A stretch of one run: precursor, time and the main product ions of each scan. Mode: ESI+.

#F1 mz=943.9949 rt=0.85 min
DOMINANT, above 30% of base peak: 943.998 | INTERMEDIATE, 5-30%: 707.437 842.658 819.887 776.872 735.076 538.774 251.196 717.654 911.664 | MINOR, below 5%: 370.458 916.957

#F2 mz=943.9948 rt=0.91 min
DOMINANT, above 30% of base peak: 943.992 | INTERMEDIATE, 5-30%: 872.739 730.439 558.904 828.210 656.669 799.858 732.723 559.841 876.797 | MINOR, below 5%: 798.890 834.699

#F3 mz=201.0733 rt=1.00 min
DOMINANT, above 30% of base peak: 184.963 182.980 141.939

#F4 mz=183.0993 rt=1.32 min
DOMINANT, above 30% of base peak: 183.099 141.962 159.969 | INTERMEDIATE, 5-30%: 131.976 126.092 172.957 113.959 161.965 167.071 150.971 177.978 97.970 166.989 98.970 166.087 130.964 142.985

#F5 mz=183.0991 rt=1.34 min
DOMINANT, above 30% of base peak: 183.099 | INTERMEDIATE, 5-30%: 159.969 143.999 155.071 131.976 138.061 177.982 141.959 165.090 107.950 178.978 139.072 | MINOR, below 5%: 97.966

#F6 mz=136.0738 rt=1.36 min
DOMINANT, above 30% of base peak: 136.073 | MINOR, below 5%: 134.412

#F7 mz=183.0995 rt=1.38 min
DOMINANT, above 30% of base peak: 183.098 | INTERMEDIATE, 5-30%: 159.971 141.967 176.987 120.057 | MINOR, below 5%: 164.073 165.092 90.949 157.178 177.966 113.961 146.098 131.971 141.025 123.038 137.061 167.066 179.986

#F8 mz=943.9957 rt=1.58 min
DOMINANT, above 30% of base peak: 943.983 | INTERMEDIATE, 5-30%: 616.844 608.453 542.872 779.815

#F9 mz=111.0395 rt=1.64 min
DOMINANT, above 30% of base peak: 100.029 88.022 111.040

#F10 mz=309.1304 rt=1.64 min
DOMINANT, above 30% of base peak: 309.132 235.974 | INTERMEDIATE, 5-30%: 307.155 197.061 179.084

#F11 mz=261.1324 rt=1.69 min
DOMINANT, above 30% of base peak: 261.130 | INTERMEDIATE, 5-30%: 179.071 177.993 220.926 190.134 132.101 236.911 129.100 186.992 | MINOR, below 5%: 168.992

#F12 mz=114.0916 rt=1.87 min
DOMINANT, above 30% of base peak: 114.091 | INTERMEDIATE, 5-30%: 113.097

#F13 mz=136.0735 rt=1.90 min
DOMINANT, above 30% of base peak: 136.073 | INTERMEDIATE, 5-30%: 112.077

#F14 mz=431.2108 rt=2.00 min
DOMINANT, above 30% of base peak: 275.160 257.150 111.077 130.048 268.095 201.055 | INTERMEDIATE, 5-30%: 415.123 258.149 284.116 185.028 183.041 287.111 425.238 223.093 294.139 202.028 214.063 219.068 240.114 245.097 129.066 221.071

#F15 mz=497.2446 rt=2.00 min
DOMINANT, above 30% of base peak: 297.142 299.143 298.144 | INTERMEDIATE, 5-30%: 465.498 305.128 450.679 481.147 179.071 453.058 295.113 384.136 193.061 235.127 280.119 383.075 283.858 318.021 279.143 362.039 253.141 373.092 296.898

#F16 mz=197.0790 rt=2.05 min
DOMINANT, above 30% of base peak: 156.049 167.063 83.084 125.061 179.103 95.084 140.036 189.009

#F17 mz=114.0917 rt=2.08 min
DOMINANT, above 30% of base peak: 114.092 | INTERMEDIATE, 5-30%: 97.087

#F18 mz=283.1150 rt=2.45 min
DOMINANT, above 30% of base peak: 283.114 | INTERMEDIATE, 5-30%: 225.114 99.043 230.905 265.143 223.077 249.111 266.926 197.010 259.020 279.932 184.048 127.073 183.099 281.150 238.874 247.134 188.022 236.127 177.054

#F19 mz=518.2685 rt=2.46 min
DOMINANT, above 30% of base peak: 458.233 216.123 518.272 | INTERMEDIATE, 5-30%: 244.123 386.940 123.121 216.180 325.146 444.351 364.165 459.246 512.252 258.041 366.151 481.702 84.080 216.098 242.140 245.122 313.936 497.166 197.027

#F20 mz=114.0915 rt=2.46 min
DOMINANT, above 30% of base peak: 114.091 | INTERMEDIATE, 5-30%: 106.496

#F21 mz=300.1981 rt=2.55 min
DOMINANT, above 30% of base peak: 300.199 102.092 216.123 202.108 123.115 239.087 | INTERMEDIATE, 5-30%: 193.139 84.082 103.004 224.057 278.940 293.105 145.048 184.167 203.109 288.165 217.127 103.093 159.061 273.134 101.017 216.084

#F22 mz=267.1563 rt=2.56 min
DOMINANT, above 30% of base peak: 267.153 236.173 | INTERMEDIATE, 5-30%: 153.098 239.231 161.102 202.088 204.106 123.021 221.937 257.082 101.047 159.081 251.123 233.071

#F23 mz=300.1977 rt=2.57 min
DOMINANT, above 30% of base peak: 300.199 202.102 | INTERMEDIATE, 5-30%: 216.119 102.092 217.126 239.090 193.137 284.190 145.048 133.053 237.028 165.059 242.137 159.069 254.118 105.027 105.070 123.120 99.063 126.065 168.131 173.065

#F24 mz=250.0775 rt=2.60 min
DOMINANT, above 30% of base peak: 184.065 107.041 194.048 143.007 185.050 115.084 205.049 215.008 113.959 203.044 171.028 212.981 98.978 115.037 186.040 103.063 109.105 214.956 202.105 223.063 233.153 237.031

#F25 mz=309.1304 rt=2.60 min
DOMINANT, above 30% of base peak: 309.129 | INTERMEDIATE, 5-30%: 204.129 246.009 239.035 298.115 286.035 179.143 240.879 227.078 121.098 251.020 288.075 201.017 307.160 256.132 164.993 277.997 287.048 162.973 249.033

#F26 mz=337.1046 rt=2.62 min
DOMINANT, above 30% of base peak: 337.103 | INTERMEDIATE, 5-30%: 335.153 328.068 223.134 243.911 86.097 193.061 184.057 215.025 308.148 258.860 134.049 297.997 103.043 173.128 185.041 223.098 308.911 315.059 249.151 292.904 256.884

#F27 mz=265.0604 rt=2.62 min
DOMINANT, above 30% of base peak: 265.059 | INTERMEDIATE, 5-30%: 171.116 194.147 229.032 231.123 159.079 202.105 248.049 221.068 113.061 203.054 211.026 164.992 230.040 258.076 217.051 248.140 185.114 209.118 202.935 226.118 247.048

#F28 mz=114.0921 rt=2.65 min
DOMINANT, above 30% of base peak: 114.092 | MINOR, below 5%: 100.172

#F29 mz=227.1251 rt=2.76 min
DOMINANT, above 30% of base peak: 227.127 209.150 | INTERMEDIATE, 5-30%: 133.102 173.144 112.054 153.054 211.800 209.193 159.014 101.061 155.053 178.989 202.040 224.075

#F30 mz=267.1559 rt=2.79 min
DOMINANT, above 30% of base peak: 267.156 | INTERMEDIATE, 5-30%: 184.132 116.005 251.082 149.096 97.105 109.101 205.063 259.065 265.156 249.158 209.112

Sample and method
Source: Homo sapiens
Mass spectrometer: maXis
Material: skin swab, armpit
Clinical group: healthy
Time: Week 6
Method: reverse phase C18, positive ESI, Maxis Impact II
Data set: Lululemon clothes study
